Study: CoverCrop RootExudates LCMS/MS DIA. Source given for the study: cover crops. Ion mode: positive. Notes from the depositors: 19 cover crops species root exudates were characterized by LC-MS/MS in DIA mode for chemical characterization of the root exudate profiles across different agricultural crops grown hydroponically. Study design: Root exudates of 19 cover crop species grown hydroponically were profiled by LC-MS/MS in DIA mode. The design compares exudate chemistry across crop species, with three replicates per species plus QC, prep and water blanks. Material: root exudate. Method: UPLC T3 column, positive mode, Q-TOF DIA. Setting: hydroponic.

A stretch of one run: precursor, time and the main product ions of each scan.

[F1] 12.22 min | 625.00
	211.1122 | 34
	281.1902 | 16
	366.2795 | 15
	518.3477 | 24
	540.3551 | 54
	540.8569 | 31
	562.3680 | 66
	562.8699 | 37
	563.3713 | 14
	583.3911 | 13
	584.3826 | 29
	584.8836 | 17
	617.3599 | 100
	618.3635 | 42

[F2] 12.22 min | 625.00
	211.1122 | 33
	281.1903 | 16
	366.2793 | 17
	518.3440 | 27
	518.8441 | 13
	540.3553 | 59
	540.8569 | 35
	562.3683 | 52
	562.8702 | 30
	563.3710 | 11
	583.3913 | 12
	584.3837 | 17
	617.3602 | 100
	618.3636 | 42

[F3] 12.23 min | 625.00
	211.1122 | 35
	281.1902 | 17
	366.2791 | 20
	518.3425 | 39
	518.8439 | 22
	540.3550 | 71
	540.8572 | 40
	541.3577 | 12
	549.4881 | 11
	562.3682 | 42
	562.8698 | 24
	583.3911 | 12
	617.3597 | 100
	618.3633 | 41

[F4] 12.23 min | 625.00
	211.1119 | 37
	281.1902 | 19
	366.2791 | 25
	496.3285 | 16
	518.3426 | 63
	518.8434 | 33
	540.3548 | 82
	540.8566 | 49
	541.3576 | 15
	562.3680 | 35
	562.8689 | 19
	583.3909 | 15
	617.3595 | 100
	618.3629 | 40

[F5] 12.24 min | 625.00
	211.1119 | 41
	242.2487 | 20
	281.1896 | 21
	366.2795 | 30
	496.3292 | 35
	518.3419 | 100
	518.8434 | 54
	540.3551 | 98
	540.8562 | 52
	549.4877 | 22
	562.3678 | 29
	583.3915 | 19
	617.3604 | 98
	618.3631 | 39

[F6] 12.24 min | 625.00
	133.0864 | 17
	201.0464 | 17
	211.1120 | 28
	279.0935 | 18
	366.2788 | 21
	496.3289 | 47
	496.8305 | 24
	518.3425 | 100
	518.8436 | 54
	540.3549 | 67
	540.8566 | 36
	549.4872 | 22
	617.3591 | 54
	618.3633 | 22

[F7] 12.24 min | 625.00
	133.0863 | 19
	201.0462 | 23
	211.1117 | 24
	279.0934 | 21
	366.2787 | 17
	496.3282 | 66
	496.8299 | 32
	518.3416 | 100
	518.8431 | 55
	519.3452 | 18
	540.3546 | 46
	540.8564 | 24
	549.4872 | 26
	617.3593 | 32

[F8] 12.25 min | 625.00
	133.0860 | 20
	201.0465 | 25
	211.1115 | 22
	279.0935 | 23
	474.3159 | 28
	496.3287 | 95
	496.8302 | 46
	518.3414 | 100
	518.8438 | 55
	540.3540 | 30
	549.4875 | 33
	577.5192 | 20
	583.3901 | 20
	617.3591 | 19

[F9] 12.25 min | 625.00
	133.0869 | 21
	201.0470 | 29
	211.1117 | 23
	279.0932 | 27
	366.2793 | 17
	474.3159 | 40
	474.8174 | 19
	496.3288 | 100
	496.8307 | 48
	518.3417 | 76
	518.8439 | 39
	549.4877 | 35
	577.5190 | 20
	583.3907 | 17

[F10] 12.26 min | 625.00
	133.0866 | 22
	201.0466 | 33
	211.1122 | 26
	279.0939 | 32
	366.2793 | 23
	474.3159 | 57
	474.8174 | 26
	496.3284 | 100
	496.8303 | 50
	518.3413 | 52
	518.8432 | 25
	549.4878 | 41
	577.5192 | 24
	583.3900 | 18

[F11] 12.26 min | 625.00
	133.0862 | 24
	201.0464 | 36
	211.1119 | 33
	279.0936 | 34
	366.2794 | 38
	474.3156 | 77
	474.8176 | 38
	496.3287 | 100
	496.8305 | 50
	518.3422 | 36
	549.4879 | 53
	577.5187 | 28
	617.3588 | 25
	619.3735 | 21

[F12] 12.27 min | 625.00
	133.0862 | 30
	201.0467 | 56
	211.1117 | 49
	279.0936 | 58
	281.1899 | 25
	366.2797 | 55
	452.3036 | 30
	474.3151 | 100
	474.8169 | 49
	496.3281 | 89
	496.8313 | 41
	549.4877 | 65
	577.5192 | 35
	617.3587 | 53

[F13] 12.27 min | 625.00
	133.0863 | 32
	201.0466 | 66
	211.1123 | 64
	279.0934 | 68
	281.1903 | 34
	366.2797 | 64
	452.3032 | 44
	474.3163 | 100
	474.8178 | 52
	496.3283 | 61
	549.4872 | 74
	577.5187 | 38
	617.3600 | 97
	618.3643 | 35

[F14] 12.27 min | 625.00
	133.0864 | 20
	201.0465 | 36
	211.1117 | 46
	279.0933 | 38
	281.1906 | 25
	366.2787 | 32
	452.3029 | 32
	474.3156 | 54
	474.8169 | 23
	496.3274 | 20
	549.4866 | 48
	577.5181 | 27
	617.3594 | 100
	618.3624 | 43

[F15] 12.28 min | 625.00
	133.0864 | 12
	201.0467 | 26
	211.1118 | 40
	279.0938 | 29
	281.1894 | 21
	366.2792 | 19
	452.3027 | 22
	474.3162 | 27
	474.8188 | 13
	549.4874 | 34
	577.5197 | 19
	617.3598 | 100
	618.3633 | 41
	619.3669 | 13

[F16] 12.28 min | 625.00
	133.0864 | 10
	201.0463 | 23
	211.1120 | 37
	279.0940 | 21
	281.1900 | 20
	366.2798 | 11
	452.3032 | 16
	474.3160 | 13
	549.4870 | 27
	550.4911 | 9
	577.5184 | 15
	617.3597 | 100
	618.3632 | 40
	619.3664 | 11

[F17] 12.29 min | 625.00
	100.0757 | 7
	133.0863 | 9
	201.0466 | 20
	211.1118 | 35
	279.0935 | 20
	281.1898 | 19
	315.1952 | 9
	452.3014 | 12
	549.4866 | 25
	550.4913 | 8
	577.5172 | 13
	617.3590 | 100
	618.3624 | 43
	619.3681 | 13

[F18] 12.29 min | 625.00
	100.0762 | 9
	133.0868 | 9
	201.0466 | 20
	211.1117 | 36
	279.0934 | 20
	281.1899 | 20
	315.1962 | 10
	549.4883 | 27
	563.5037 | 8
	577.5186 | 14
	612.4099 | 9
	617.3600 | 100
	618.3636 | 41
	619.3653 | 10

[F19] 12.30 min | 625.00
	100.0761 | 8
	133.0865 | 10
	201.0462 | 19
	211.1119 | 33
	279.0941 | 19
	281.1894 | 18
	315.1965 | 8
	549.4873 | 27
	550.4908 | 9
	577.5187 | 14
	612.4116 | 11
	617.3590 | 100
	618.3624 | 39
	619.3674 | 11

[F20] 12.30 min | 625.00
	100.0766 | 11
	133.0864 | 13
	201.0470 | 27
	211.1124 | 37
	279.0939 | 26
	281.1910 | 21
	549.4877 | 34
	550.4909 | 12
	577.5187 | 17
	612.4117 | 19
	612.9147 | 11
	617.3599 | 100
	618.3634 | 40
	619.3686 | 12

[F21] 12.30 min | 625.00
	100.0763 | 16
	133.0861 | 19
	201.0465 | 43
	211.1120 | 47
	279.0937 | 39
	281.1898 | 27
	549.4872 | 52
	550.4910 | 15
	563.5031 | 16
	577.5187 | 26
	612.4120 | 33
	612.9141 | 19
	617.3596 | 100
	618.3617 | 39

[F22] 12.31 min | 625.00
	100.0761 | 28
	133.0865 | 29
	201.0466 | 63
	211.1117 | 62
	279.0933 | 64
	281.1905 | 37
	549.4875 | 84
	550.4910 | 26
	577.5184 | 44
	612.4106 | 58
	612.9140 | 39
	613.3292 | 26
	617.3589 | 100
	618.3623 | 37

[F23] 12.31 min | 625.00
	100.0758 | 35
	133.0865 | 39
	201.0467 | 83
	211.1119 | 70
	279.0936 | 87
	281.1902 | 42
	549.4871 | 100
	550.4904 | 29
	563.5031 | 29
	577.5179 | 52
	612.4114 | 90
	612.9138 | 57
	613.3292 | 38
	617.3583 | 66

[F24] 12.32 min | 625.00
	100.0758 | 35
	133.0865 | 36
	201.0461 | 85
	211.1119 | 60
	279.0936 | 87
	281.1902 | 39
	549.4870 | 96
	550.4911 | 31
	563.5036 | 28
	577.5184 | 48
	612.4118 | 100
	612.9138 | 61
	613.3287 | 39
	617.3580 | 38

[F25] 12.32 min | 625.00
	100.0761 | 30
	133.0865 | 30
	201.0466 | 74
	211.1119 | 50
	279.0939 | 66
	281.1900 | 29
	549.4868 | 81
	550.4903 | 29
	563.5031 | 23
	577.5188 | 41
	612.4126 | 100
	612.9136 | 65
	613.3318 | 37
	613.4139 | 27

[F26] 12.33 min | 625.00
	100.0757 | 26
	133.0857 | 25
	201.0463 | 64
	211.1113 | 44
	279.0938 | 64
	281.1902 | 32
	549.4874 | 73
	550.4916 | 25
	563.5029 | 20
	577.5186 | 40
	612.4110 | 100
	612.9137 | 71
	613.3287 | 26
	613.4159 | 28

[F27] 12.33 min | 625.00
	100.0762 | 19
	133.0863 | 25
	201.0468 | 46
	211.1118 | 39
	279.0940 | 50
	281.1900 | 26
	433.3767 | 38
	549.4871 | 59
	550.4919 | 21
	563.5032 | 19
	577.5190 | 32
	612.4116 | 100
	612.9142 | 62
	613.4147 | 26

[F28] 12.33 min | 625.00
	133.0861 | 20
	200.2011 | 20
	201.0466 | 45
	211.1119 | 33
	279.0938 | 47
	281.1903 | 25
	433.3765 | 80
	434.3802 | 19
	549.4875 | 55
	577.5190 | 29
	612.4119 | 100
	612.9140 | 60
	613.4148 | 24
	617.4603 | 18

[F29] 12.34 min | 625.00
	100.0766 | 14
	200.2013 | 26
	201.0468 | 34
	211.1119 | 23
	279.0938 | 33
	281.1905 | 17
	433.3763 | 100
	434.3796 | 25
	549.4882 | 39
	577.5195 | 20
	612.4120 | 80
	612.9141 | 52
	613.4150 | 20
	617.4600 | 22

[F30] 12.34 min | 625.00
	200.2010 | 26
	201.0465 | 23
	211.1113 | 12
	279.0935 | 22
	281.1898 | 10
	433.3765 | 100
	434.3800 | 25
	532.3215 | 11
	549.4877 | 24
	577.5183 | 12
	612.4121 | 59
	612.9140 | 37
	613.4137 | 14
	617.4590 | 22

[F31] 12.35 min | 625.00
	200.2009 | 26
	201.0464 | 19
	211.1118 | 11
	279.0938 | 17
	283.1704 | 10
	433.3766 | 100
	434.3795 | 26
	504.3448 | 10
	549.4872 | 20
	577.5191 | 11
	612.4119 | 52
	612.9142 | 34
	613.4155 | 13
	617.4601 | 23

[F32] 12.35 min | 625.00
	200.2009 | 26
	201.0464 | 18
	211.1119 | 12
	279.0934 | 17
	283.1698 | 15
	433.3761 | 100
	434.3793 | 26
	504.3446 | 17
	549.4875 | 19
	573.4326 | 12
	612.4120 | 54
	612.9137 | 36
	613.4149 | 14
	617.4591 | 27

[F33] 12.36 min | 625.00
	100.0761 | 15
	200.2012 | 26
	201.0475 | 19
	279.0945 | 20
	283.1708 | 18
	433.3776 | 100
	434.3808 | 25
	504.3470 | 21
	549.4894 | 17
	573.4354 | 18
	612.4135 | 67
	612.9158 | 45
	613.4186 | 17
	617.4615 | 30

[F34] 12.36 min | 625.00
	200.2012 | 26
	201.0464 | 25
	279.0937 | 26
	283.1698 | 28
	433.3762 | 100
	434.3798 | 25
	504.3447 | 35
	549.4880 | 28
	573.4335 | 33
	612.4114 | 97
	612.9138 | 63
	613.4151 | 23
	617.3594 | 35
	617.4590 | 44

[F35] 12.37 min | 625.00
	201.0462 | 25
	211.1111 | 19
	279.0937 | 26
	283.1701 | 28
	433.3766 | 65
	504.3446 | 33
	529.4077 | 27
	549.4874 | 27
	573.4331 | 40
	612.4121 | 100
	612.9140 | 66
	613.4146 | 26
	617.3594 | 45
	617.4590 | 38

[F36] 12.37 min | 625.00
	201.0463 | 26
	279.0941 | 25
	283.1698 | 20
	433.3761 | 32
	485.3813 | 22
	504.3442 | 25
	529.4070 | 31
	549.4875 | 25
	573.4339 | 39
	612.4120 | 100
	612.9139 | 64
	613.4150 | 24
	617.3593 | 46
	617.4587 | 26

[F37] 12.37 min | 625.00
	201.0468 | 22
	211.1120 | 19
	279.0937 | 21
	283.1703 | 17
	485.3814 | 32
	504.3451 | 18
	529.4073 | 40
	549.4879 | 24
	573.4334 | 36
	612.4116 | 100
	612.9140 | 67
	613.4152 | 24
	617.3591 | 50
	618.3625 | 19

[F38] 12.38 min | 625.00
	201.0466 | 22
	211.1119 | 18
	279.0941 | 22
	281.1908 | 13
	441.3551 | 24
	485.3811 | 40
	529.4075 | 43
	549.4873 | 23
	573.4339 | 32
	612.4117 | 100
	612.9142 | 67
	613.4154 | 26
	617.3598 | 50
	618.3629 | 20

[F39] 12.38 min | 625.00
	201.0463 | 24
	211.1118 | 20
	279.0936 | 25
	397.3284 | 16
	441.3546 | 32
	485.3806 | 47
	529.4067 | 43
	549.4868 | 24
	573.4338 | 23
	612.4119 | 100
	612.9135 | 60
	613.4145 | 24
	617.3590 | 49
	618.3632 | 18

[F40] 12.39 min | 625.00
	201.0466 | 24
	211.1118 | 19
	279.0941 | 22
	397.3291 | 22
	441.3546 | 43
	485.3813 | 55
	529.4072 | 41
	549.4873 | 25
	573.4355 | 16
	612.4120 | 100
	612.9143 | 64
	613.4138 | 24
	617.3594 | 57
	618.3624 | 21

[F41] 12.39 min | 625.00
	201.0466 | 33
	211.1122 | 26
	279.0930 | 30
	397.3279 | 30
	441.3540 | 57
	485.3808 | 66
	504.3441 | 45
	529.4065 | 39
	549.4875 | 30
	550.6276 | 54
	612.4117 | 100
	612.9138 | 63
	613.4141 | 29
	617.3590 | 63

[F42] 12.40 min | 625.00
	201.0464 | 22
	279.0938 | 22
	283.1702 | 19
	441.3541 | 32
	471.2362 | 29
	485.3802 | 33
	504.3444 | 75
	505.3479 | 27
	549.4875 | 18
	550.6284 | 100
	551.6314 | 38
	612.4115 | 49
	612.9147 | 31
	617.3584 | 32

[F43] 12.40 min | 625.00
	201.0465 | 9
	279.0935 | 9
	283.1695 | 13
	441.3543 | 12
	471.2361 | 22
	485.3806 | 10
	504.3444 | 66
	505.3474 | 24
	549.4872 | 8
	550.6280 | 100
	551.6309 | 39
	612.4114 | 17
	612.9139 | 10
	617.3577 | 11

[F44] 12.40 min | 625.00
	201.0465 | 6
	279.0938 | 6
	283.1695 | 10
	311.2946 | 5
	471.2357 | 16
	504.3443 | 54
	505.3478 | 19
	549.4874 | 6
	550.6279 | 100
	551.6313 | 39
	552.6343 | 7
	612.4111 | 9
	612.9129 | 5
	617.3574 | 5

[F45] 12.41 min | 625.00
	201.0465 | 4
	211.1112 | 3
	279.0935 | 4
	283.1697 | 8
	471.2363 | 12
	488.3508 | 5
	504.3443 | 45
	505.3479 | 16
	549.4872 | 5
	550.6281 | 100
	550.8655 | 3
	551.6313 | 40
	552.6343 | 7
	612.4095 | 6

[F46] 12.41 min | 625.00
	201.0468 | 3
	279.0936 | 3
	283.1696 | 7
	471.2361 | 11
	488.3508 | 8
	504.3445 | 35
	505.3481 | 12
	549.4872 | 5
	550.6282 | 100
	550.8655 | 4
	551.6314 | 41
	552.6340 | 7
	612.4113 | 5
	617.3586 | 3

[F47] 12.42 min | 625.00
	201.0466 | 4
	283.1694 | 5
	471.2358 | 10
	488.3503 | 13
	489.3533 | 4
	504.3442 | 25
	505.3481 | 9
	549.4873 | 4
	550.6281 | 100
	550.8653 | 4
	551.6311 | 40
	552.6340 | 8
	612.4103 | 4
	617.3594 | 3

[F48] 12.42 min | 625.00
	256.2635 | 5
	267.1745 | 5
	471.2361 | 9
	488.3494 | 21
	489.3527 | 7
	504.3442 | 16
	505.3481 | 6
	549.4874 | 4
	550.6279 | 100
	550.8652 | 4
	551.6310 | 41
	552.6342 | 8
	612.4108 | 4
	617.3585 | 5

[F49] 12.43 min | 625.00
	256.2637 | 11
	267.1744 | 6
	471.2361 | 9
	488.3498 | 30
	489.3533 | 9
	504.3443 | 9
	534.3564 | 4
	550.6281 | 100
	550.8657 | 4
	551.6313 | 39
	552.6345 | 7
	612.4113 | 5
	613.3290 | 4
	617.3588 | 6

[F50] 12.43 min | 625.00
	201.0465 | 4
	256.2637 | 23
	267.1746 | 7
	471.2359 | 7
	488.3497 | 35
	489.3531 | 11
	504.3433 | 4
	534.3565 | 5
	550.6280 | 100
	551.6312 | 40
	552.6341 | 7
	612.4109 | 6
	613.3301 | 4
	617.3589 | 7

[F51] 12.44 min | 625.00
	201.0467 | 4
	256.2637 | 42
	257.2671 | 7
	267.1747 | 7
	471.2362 | 5
	488.3495 | 33
	489.3534 | 11
	534.3555 | 5
	550.6279 | 100
	551.6311 | 40
	552.6345 | 7
	612.4111 | 9
	612.9133 | 5
	617.3591 | 8

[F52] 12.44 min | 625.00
	201.0464 | 5
	211.1115 | 5
	256.2636 | 62
	257.2670 | 11
	267.1742 | 6
	279.0942 | 4
	488.3498 | 21
	489.3531 | 7
	550.6278 | 100
	551.6310 | 39
	552.6342 | 7
	612.4114 | 13
	612.9133 | 8
	617.3589 | 6

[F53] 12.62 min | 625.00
	100.0759 | 24
	201.0464 | 58
	207.0325 | 23
	211.1116 | 36
	256.2635 | 100
	266.9994 | 30
	279.0936 | 55
	281.1902 | 22
	338.3419 | 72
	355.0695 | 76
	356.0702 | 21
	371.1009 | 42
	549.4884 | 29
	617.3596 | 25

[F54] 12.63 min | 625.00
	201.0463 | 61
	207.0321 | 31
	211.1119 | 34
	256.2634 | 55
	266.9994 | 45
	279.0936 | 63
	281.0513 | 30
	338.3422 | 39
	341.0183 | 28
	355.0699 | 100
	356.0698 | 30
	371.1011 | 57
	549.4874 | 29
	617.3597 | 29

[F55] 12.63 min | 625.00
	201.0465 | 49
	207.0330 | 30
	211.1118 | 26
	223.0639 | 26
	256.2639 | 20
	266.9994 | 43
	279.0933 | 46
	281.0509 | 30
	341.0179 | 25
	355.0699 | 100
	356.0700 | 30
	371.1013 | 56
	549.4880 | 22
	617.3577 | 24

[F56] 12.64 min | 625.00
	201.0467 | 46
	207.0327 | 30
	211.1118 | 24
	223.0639 | 25
	266.9997 | 42
	279.0935 | 45
	281.0521 | 30
	341.0182 | 28
	355.0702 | 100
	356.0713 | 31
	357.0683 | 18
	371.1010 | 56
	549.4877 | 19
	617.3578 | 22

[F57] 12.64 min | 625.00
	201.0466 | 43
	207.0325 | 30
	211.1120 | 24
	223.0639 | 26
	266.9992 | 41
	279.0935 | 41
	281.0515 | 31
	341.0181 | 25
	355.0699 | 100
	356.0706 | 30
	357.0679 | 20
	371.1016 | 57
	372.1019 | 19
	617.3600 | 22

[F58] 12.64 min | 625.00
	100.0758 | 21
	201.0464 | 52
	207.0332 | 31
	211.1121 | 24
	223.0643 | 28
	266.9997 | 45
	279.0939 | 49
	281.0518 | 30
	341.0181 | 25
	355.0704 | 100
	356.0710 | 32
	371.1018 | 60
	549.4874 | 21
	592.3783 | 23

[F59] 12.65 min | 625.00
	100.0763 | 28
	201.0471 | 57
	207.0326 | 30
	211.1125 | 29
	223.0639 | 25
	266.9999 | 44
	279.0941 | 57
	281.0516 | 31
	338.3422 | 40
	341.0190 | 28
	355.0705 | 100
	356.0709 | 29
	371.1013 | 54
	592.3804 | 31

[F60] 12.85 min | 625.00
	89.0600 | 13
	133.0863 | 23
	144.0768 | 8
	166.0894 | 7
	177.1125 | 13
	188.1035 | 7
	201.0469 | 10
	279.0939 | 10
	598.3966 | 21
	598.8979 | 13
	620.4097 | 100
	620.9120 | 67
	621.4134 | 27
	621.9156 | 7

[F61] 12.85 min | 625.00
	89.0598 | 10
	133.0861 | 17
	144.0774 | 6
	177.1121 | 9
	188.1031 | 5
	201.0464 | 7
	279.0933 | 7
	598.3967 | 26
	598.8987 | 16
	599.3996 | 6
	620.4097 | 100
	620.9112 | 65
	621.4135 | 25
	621.9156 | 6

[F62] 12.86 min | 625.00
	89.0598 | 8
	133.0862 | 13
	166.0895 | 5
	177.1120 | 7
	201.0468 | 6
	279.0940 | 6
	576.3857 | 5
	598.3969 | 34
	598.8996 | 22
	599.4009 | 8
	620.4097 | 100
	620.9122 | 66
	621.4135 | 24
	621.9164 | 6

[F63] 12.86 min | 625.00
	89.0599 | 7
	133.0861 | 13
	177.1123 | 8
	201.0466 | 6
	279.0937 | 6
	576.3839 | 8
	576.8852 | 5
	598.3967 | 44
	598.8989 | 29
	599.4000 | 10
	620.4097 | 100
	620.9112 | 65
	621.4131 | 25
	621.9152 | 6

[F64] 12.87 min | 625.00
	89.0600 | 7
	133.0864 | 12
	177.1125 | 7
	201.0466 | 5
	279.0936 | 5
	576.3846 | 14
	576.8865 | 8
	598.3970 | 59
	598.8990 | 39
	599.4005 | 14
	620.4098 | 100
	620.9119 | 68
	621.4139 | 25
	621.9146 | 6

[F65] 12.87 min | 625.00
	89.0600 | 8
	133.0864 | 14
	177.1124 | 7
	201.0471 | 6
	279.0936 | 6
	576.3839 | 25
	576.8856 | 15
	598.3967 | 84
	598.8985 | 55
	599.4009 | 20
	620.4098 | 100
	620.9117 | 67
	621.4137 | 25
	621.9150 | 7

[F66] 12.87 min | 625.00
	89.0600 | 8
	133.0861 | 14
	177.1121 | 8
	201.0465 | 7
	279.0940 | 6
	576.3838 | 39
	576.8858 | 24
	577.3849 | 8
	598.3964 | 100
	598.8985 | 65
	599.4004 | 23
	620.4094 | 85
	620.9113 | 56
	621.4131 | 22

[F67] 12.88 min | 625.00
	89.0597 | 7
	133.0863 | 13
	177.1126 | 7
	201.0466 | 6
	554.3702 | 10
	576.3836 | 52
	576.8857 | 33
	577.3873 | 12
	598.3964 | 100
	598.8986 | 63
	599.4005 | 22
	620.4094 | 58
	620.9116 | 37
	621.4136 | 15

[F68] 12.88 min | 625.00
	89.0601 | 7
	133.0862 | 13
	177.1120 | 7
	554.3704 | 16
	554.8731 | 10
	576.3837 | 71
	576.8856 | 43
	577.3861 | 15
	598.3964 | 100
	598.8984 | 65
	599.4001 | 22
	620.4095 | 40
	620.9117 | 26
	621.4124 | 10

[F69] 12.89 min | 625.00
	89.0599 | 8
	133.0861 | 15
	177.1124 | 8
	201.0464 | 8
	554.3708 | 32
	554.8729 | 18
	576.3836 | 100
	576.8854 | 62
	577.3871 | 22
	598.3965 | 100
	598.8983 | 66
	599.4004 | 23
	620.4093 | 27
	620.9113 | 16

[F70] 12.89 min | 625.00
	89.0599 | 7
	133.0864 | 12
	201.0467 | 7
	554.3706 | 41
	554.8727 | 24
	555.3731 | 8
	576.3835 | 100
	576.8856 | 60
	577.3864 | 20
	598.3965 | 67
	598.8984 | 42
	599.4009 | 15
	620.4094 | 13
	620.9116 | 7

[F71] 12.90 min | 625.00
	89.0598 | 7
	133.0861 | 13
	201.0465 | 7
	279.0937 | 7
	532.3573 | 11
	554.3702 | 56
	554.8719 | 33
	555.3735 | 11
	576.3831 | 100
	576.8851 | 60
	577.3862 | 21
	598.3960 | 45
	598.8981 | 28
	599.4001 | 11

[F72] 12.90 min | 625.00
	89.0600 | 8
	133.0860 | 14
	201.0466 | 10
	279.0936 | 10
	532.3577 | 19
	532.8594 | 11
	554.3702 | 81
	554.8721 | 48
	555.3734 | 15
	576.3833 | 100
	576.8849 | 61
	577.3865 | 21
	598.3961 | 30
	598.8978 | 20

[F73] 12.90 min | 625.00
	133.0858 | 14
	201.0467 | 12
	279.0937 | 11
	532.3575 | 33
	532.8588 | 19
	554.3704 | 100
	554.8723 | 59
	555.3735 | 20
	576.3834 | 90
	576.8854 | 54
	577.3864 | 18
	598.3964 | 18
	598.8976 | 11
	613.3369 | 10

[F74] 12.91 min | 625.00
	89.0598 | 8
	133.0859 | 13
	201.0462 | 9
	279.0937 | 9
	532.3574 | 44
	532.8596 | 25
	554.3701 | 100
	554.8719 | 59
	555.3732 | 19
	576.3832 | 56
	576.8850 | 35
	577.3859 | 12
	598.3972 | 9
	613.3375 | 10

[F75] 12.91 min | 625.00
	89.0597 | 8
	133.0858 | 14
	201.0468 | 12
	279.0934 | 11
	510.3442 | 11
	532.3569 | 60
	532.8588 | 35
	533.3601 | 12
	554.3701 | 100
	554.8718 | 60
	555.3732 | 20
	576.3837 | 38
	576.8847 | 22
	613.3373 | 11

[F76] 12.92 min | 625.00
	133.0859 | 18
	201.0464 | 17
	279.0933 | 16
	510.3436 | 22
	510.8462 | 12
	532.3571 | 93
	532.8589 | 51
	533.3599 | 17
	554.3702 | 100
	554.8718 | 58
	555.3731 | 20
	576.3829 | 25
	576.8844 | 15
	613.3374 | 12

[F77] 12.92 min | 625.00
	133.0861 | 17
	201.0465 | 16
	279.0938 | 17
	510.3442 | 34
	510.8462 | 19
	532.3574 | 100
	532.8591 | 56
	533.3610 | 18
	554.3704 | 75
	554.8720 | 43
	555.3734 | 15
	576.3834 | 13
	613.3383 | 13
	617.3597 | 16

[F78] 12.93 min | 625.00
	133.0861 | 16
	201.0467 | 20
	279.0936 | 19
	490.3655 | 20
	510.3446 | 48
	510.8462 | 25
	524.4066 | 17
	532.3576 | 100
	532.8590 | 55
	533.3599 | 18
	554.3704 | 47
	554.8723 | 26
	613.3392 | 12
	617.3600 | 27

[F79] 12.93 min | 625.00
	133.0861 | 19
	201.0465 | 23
	279.0936 | 22
	490.3655 | 39
	510.3445 | 68
	510.8463 | 36
	524.4068 | 27
	532.3575 | 100
	532.8590 | 56
	533.3614 | 19
	554.3707 | 30
	554.8732 | 18
	617.3605 | 45
	618.3641 | 18

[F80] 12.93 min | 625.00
	133.0866 | 23
	201.0467 | 33
	211.1117 | 22
	279.0938 | 34
	488.3320 | 25
	490.3654 | 74
	491.3691 | 24
	510.3445 | 98
	510.8455 | 54
	524.4070 | 44
	532.3573 | 100
	532.8590 | 53
	617.3595 | 71
	618.3637 | 27

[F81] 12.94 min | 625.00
	133.0869 | 24
	201.0465 | 34
	211.1119 | 24
	279.0936 | 37
	488.3318 | 31
	490.3654 | 89
	491.3694 | 26
	510.3450 | 100
	510.8470 | 54
	524.4073 | 44
	532.3582 | 62
	532.8596 | 33
	617.3599 | 74
	618.3637 | 30

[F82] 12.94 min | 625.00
	133.0863 | 24
	201.0468 | 38
	211.1117 | 25
	279.0942 | 38
	488.3317 | 46
	488.8327 | 22
	490.3653 | 100
	491.3691 | 30
	510.3447 | 89
	510.8463 | 48
	524.4073 | 36
	532.3577 | 35
	617.3602 | 71
	618.3636 | 27

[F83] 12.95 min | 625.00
	133.0863 | 24
	201.0469 | 41
	211.1116 | 26
	279.0933 | 40
	313.1813 | 23
	488.3315 | 58
	488.8330 | 30
	490.3652 | 100
	491.3693 | 31
	510.3452 | 81
	510.8468 | 42
	524.4078 | 32
	617.3605 | 69
	618.3645 | 25

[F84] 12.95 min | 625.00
	100.0757 | 29
	133.0862 | 32
	201.0467 | 62
	211.1117 | 33
	279.0938 | 67
	281.1905 | 33
	313.1801 | 37
	488.3319 | 91
	488.8330 | 44
	490.3655 | 100
	491.3689 | 28
	510.3445 | 83
	510.8453 | 42
	617.3602 | 64

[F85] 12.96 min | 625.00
	100.0760 | 33
	133.0864 | 38
	201.0464 | 68
	211.1122 | 37
	270.2801 | 29
	279.0938 | 69
	281.1902 | 35
	313.1806 | 46
	466.3191 | 28
	488.3317 | 100
	488.8332 | 45
	490.3655 | 69
	510.3438 | 52
	617.3591 | 46

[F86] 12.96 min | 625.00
	100.0760 | 40
	133.0863 | 45
	201.0467 | 83
	211.1124 | 42
	270.2801 | 31
	279.0936 | 79
	281.1910 | 50
	313.1806 | 50
	466.3183 | 43
	488.3321 | 100
	488.8345 | 48
	490.3668 | 42
	510.3445 | 33
	617.3624 | 27

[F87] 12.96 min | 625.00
	100.0763 | 42
	133.0864 | 48
	177.1130 | 30
	201.0469 | 100
	211.1119 | 48
	270.2802 | 27
	279.0937 | 94
	281.1906 | 58
	313.1807 | 55
	466.3194 | 57
	466.8205 | 32
	488.3320 | 83
	488.8338 | 43
	619.3745 | 25

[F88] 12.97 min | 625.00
	89.0597 | 21
	100.0758 | 43
	117.0915 | 24
	133.0861 | 46
	177.1127 | 26
	201.0467 | 95
	211.1119 | 50
	279.0937 | 100
	281.1900 | 68
	313.1808 | 45
	466.3179 | 54
	466.8201 | 24
	488.3319 | 50
	488.8334 | 25

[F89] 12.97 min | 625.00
	89.0605 | 23
	100.0756 | 41
	124.0875 | 22
	133.0865 | 48
	177.1126 | 26
	201.0468 | 98
	211.1115 | 54
	279.0938 | 100
	281.1901 | 75
	313.1817 | 33
	466.3180 | 52
	466.8191 | 23
	488.3311 | 27
	619.3771 | 21

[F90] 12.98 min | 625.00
	100.0756 | 44
	117.0909 | 23
	124.0870 | 21
	133.0863 | 49
	177.1129 | 30
	201.0468 | 100
	211.1118 | 65
	279.0935 | 96
	279.1755 | 21
	281.1904 | 77
	313.1808 | 27
	443.3348 | 23
	466.3185 | 44
	619.3742 | 23

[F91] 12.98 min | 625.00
	89.0599 | 21
	100.0764 | 48
	117.0916 | 24
	124.0873 | 24
	133.0863 | 53
	177.1126 | 28
	201.0468 | 100
	211.1121 | 67
	279.0936 | 98
	279.1754 | 25
	281.1906 | 80
	313.1810 | 27
	443.3349 | 21
	466.3188 | 30
